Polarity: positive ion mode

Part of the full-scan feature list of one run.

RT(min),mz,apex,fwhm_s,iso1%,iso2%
15.46,442.430,3.9e1,6,-,-
15.46,499.505,3.9e1,8,-,-
15.47,509.487,1.0e2,26,-,-
15.47,401.290,9.6e1,26,-,-
15.47,484.490,7.8e1,25,-,-
15.47,540.554,7.7e1,7,-,-
15.47,476.417,7.3e1,29,-,-
15.47,408.362,6.4e1,31,-,-
15.47,436.380,6.4e1,6,-,-
15.47,451.389,6.2e1,3,-,-
15.47,650.633,6.0e1,4,-,-
15.47,435.368,5.6e1,6,-,-
15.47,411.357,5.5e1,10,-,-
15.47,494.808,5.5e1,4,-,-
15.47,456.452,4.8e1,5,-,-
15.47,241.891,4.7e1,4,-,-
15.47,747.575,4.3e1,10,-,-
15.47,313.244,4.2e1,6,-,-
15.47,686.540,4.1e1,6,-,-
15.47,471.470,3.7e1,5,-,-
15.47,645.626,3.5e1,4,-,-
15.47,141.986,1.2e2,22,-,-
15.47,521.487,8.5e1,27,-,-
15.47,507.471,8.5e1,10,-,-
15.47,554.564,7.3e1,9,-,-
15.47,547.507,7.2e1,5,-,-
15.47,616.577,6.2e1,3,-,-
15.47,638.646,4.8e1,6,-,-
15.47,624.645,4.8e1,6,-,-
15.48,452.409,1.1e2,8,-,-
15.48,604.581,8.5e1,4,-,-
15.48,563.533,7.5e1,6,-,-
15.48,605.578,5.4e1,11,-,-
15.48,672.524,4.8e1,6,-,-
15.48,623.610,4.6e1,5,-,-
15.48,644.606,4.5e1,5,-,-
15.48,407.337,3.8e1,6,-,-
15.48,760.594,3.5e1,8,-,-
15.48,114.017,3.4e1,24,-,-
15.48,434.365,3.3e1,3,-,-
15.48,668.603,3.3e1,3,-,-
15.49,658.519,1.1e2,21,49,-
15.49,512.523,9.6e1,10,-,-
15.49,558.500,8.4e1,14,-,-
15.49,607.594,6.3e1,5,-,-
15.49,469.447,6.1e1,10,-,-
15.49,648.634,6.0e1,4,-,-
15.49,459.352,5.4e1,2,-,-
15.49,503.438,4.8e1,17,-,-
15.49,533.377,4.3e1,8,-,-
15.49,156.992,4.1e1,15,-,-
15.50,271.276,1.0e2,6,21,-
15.50,453.417,5.7e1,4,-,-
15.50,409.355,5.3e1,5,-,-
15.50,165.994,4.9e1,11,-,-
15.50,790.597,4.6e1,6,-,-
15.50,245.885,4.4e1,15,-,-
15.50,791.601,3.8e1,8,-,-
15.51,542.449,1.0e2,6,-,-
15.51,556.465,1.0e2,7,-,-
15.51,612.546,6.5e1,4,-,-
15.51,746.566,6.2e1,7,-,-
15.51,413.326,5.2e1,3,-,-
15.52,580.574,1.0e2,9,-,-
15.52,498.406,9.4e1,11,-,-
15.52,618.590,8.4e1,17,-,-
15.52,598.527,7.3e1,6,-,-
15.52,577.553,6.2e1,7,-,-
15.52,609.607,5.3e1,4,-,-
15.52,273.168,4.5e1,7,-,-
15.53,504.453,1.0e2,23,-,-
15.53,445.327,8.7e1,11,-,-
15.53,571.475,7.9e1,10,-,-
15.53,616.585,7.4e1,4,40,-
15.53,482.398,7.4e1,3,-,-
15.53,634.625,7.1e1,11,-,-
15.53,487.383,6.1e1,12,-,-
15.53,425.377,5.4e1,7,-,-
15.53,593.586,4.5e1,4,-,-
15.53,438.385,9.5e1,12,-,-
15.53,594.599,8.6e1,9,-,-
15.53,449.371,5.9e1,4,-,-
15.53,429.322,4.4e1,6,-,-
15.53,744.582,3.9e1,4,-,-
15.54,424.374,9.0e1,7,-,-
15.54,516.453,8.2e1,5,-,-
15.54,513.420,5.4e1,4,-,-
15.54,425.368,5.3e1,5,-,-
15.54,541.566,4.0e1,5,-,-
15.54,336.298,3.7e1,9,-,-
15.55,560.518,1.2e2,27,-,-
15.55,546.507,1.1e2,3,-,-
15.55,584.497,8.8e1,16,-,-
15.55,575.528,7.6e1,16,-,-
15.55,517.448,7.0e1,4,-,-
15.55,411.364,7.0e1,9,-,-
15.55,503.434,6.3e1,5,-,-
15.55,441.352,6.2e1,8,-,-
15.55,145.958,6.1e1,12,-,-
15.55,630.601,6.1e1,6,-,-
15.55,610.632,5.6e1,4,-,-
15.55,557.470,5.4e1,4,-,-
15.55,448.383,4.6e1,8,-,-
15.55,663.475,3.9e1,15,-,-
15.55,368.313,3.5e1,3,-,-
15.56,492.461,1.0e2,6,-,-
15.56,547.497,8.1e1,7,-,-
15.56,423.365,7.4e1,4,-,-
15.56,433.357,5.6e1,5,-,-
15.56,241.887,5.2e1,12,-,-
15.56,291.256,4.7e1,8,-,-
15.56,541.454,4.6e1,6,-,-
15.56,426.405,4.6e1,10,-,-
15.56,282.282,3.7e1,4,-,-
15.57,526.544,9.5e1,4,-,-
15.57,396.339,8.5e1,35,-,-
15.57,602.561,7.8e1,16,-,-
15.57,505.454,6.8e1,40,-,-
15.57,419.341,4.7e1,4,-,-
15.57,354.295,4.7e1,9,-,-
15.57,494.817,4.6e1,8,-,-
15.57,619.445,4.3e1,4,-,-
15.57,442.440,4.1e1,7,-,-
15.57,302.905,3.9e1,4,-,-
15.57,351.273,3.3e1,25,-,-
15.57,633.630,3.2e1,5,-,-
15.57,486.502,3.2e1,17,-,-
15.58,582.593,7.8e1,16,-,-
15.58,487.376,7.8e1,8,-,-
15.58,493.452,6.9e1,6,-,-
15.58,463.404,6.6e1,9,-,-
15.58,449.378,6.2e1,8,-,-
15.58,488.416,5.4e1,5,-,-
15.58,409.359,4.3e1,7,-,-
15.58,751.527,4.1e1,4,-,-
15.58,542.443,8.7e1,3,-,-
15.58,596.613,6.8e1,21,-,-
15.58,672.543,5.8e1,4,-,-
15.58,616.465,5.0e1,5,-,-
15.59,544.480,9.0e1,4,-,-
15.59,366.320,7.0e1,5,-,-
15.59,477.419,6.3e1,7,-,-
15.59,644.486,5.0e1,5,-,-
15.59,555.454,4.8e1,2,-,-
15.59,605.585,4.2e1,3,-,-
15.59,747.581,3.9e1,4,-,-
15.59,183.967,3.3e1,7,-,-
15.60,500.414,4.9e1,5,-,-
15.60,541.546,4.7e1,5,-,-
15.60,704.540,3.8e1,7,-,-
15.61,521.484,9.2e1,11,-,-
15.61,511.500,8.5e1,23,-,-
15.61,599.515,6.8e1,8,-,-
15.61,463.393,6.3e1,8,-,-
15.61,503.430,6.3e1,7,-,-
15.61,650.650,6.3e1,8,-,-
15.61,436.387,6.2e1,10,-,-
15.61,603.565,5.1e1,5,-,-
15.61,486.384,4.0e1,5,-,-
15.61,453.793,3.7e1,5,-,-
15.61,688.673,3.6e1,3,-,-
15.61,542.565,3.4e1,10,-,-
15.61,471.478,3.1e1,6,-,-
15.62,492.453,1.0e2,16,-,-
15.62,549.518,9.2e1,12,-,-
15.62,223.991,9.2e1,10,-,-
15.62,573.509,8.7e1,5,-,-
15.62,582.587,7.8e1,3,-,-
15.62,490.431,7.8e1,13,-,-
15.62,554.567,7.6e1,3,-,-
15.62,453.409,7.1e1,8,-,-
15.62,379.311,6.6e1,3,-,-
15.62,579.567,6.6e1,6,-,-
15.62,662.653,5.9e1,6,-,-
15.62,682.617,5.0e1,3,-,-
15.63,604.581,1.0e2,7,-,-
15.63,512.413,9.3e1,12,-,-
15.63,357.262,7.3e1,21,-,-
15.63,686.537,3.3e1,3,-,-
15.63,339.346,3.2e1,3,-,-
15.64,396.338,8.8e1,10,-,-
15.64,516.445,7.8e1,8,-,-
15.64,462.400,6.7e1,17,-,-
15.64,459.357,6.5e1,10,-,-
15.64,585.494,6.5e1,11,-,-
15.64,450.401,6.4e1,16,-,-
15.64,483.474,6.3e1,5,-,-
15.64,441.357,6.3e1,3,-,-
15.64,559.503,6.1e1,8,-,-
15.64,380.331,6.0e1,4,-,-
15.64,615.491,5.3e1,6,-,-
15.64,554.466,4.9e1,4,-,-
15.64,635.628,4.7e1,5,-,-
15.64,407.334,4.7e1,13,-,-
15.64,286.903,3.5e1,4,-,-
15.64,322.301,3.3e1,5,-,-
15.64,608.606,1.0e2,12,-,-
15.64,473.369,5.6e1,5,-,-
15.64,499.401,5.2e1,8,-,-
15.64,165.994,3.9e1,7,-,-
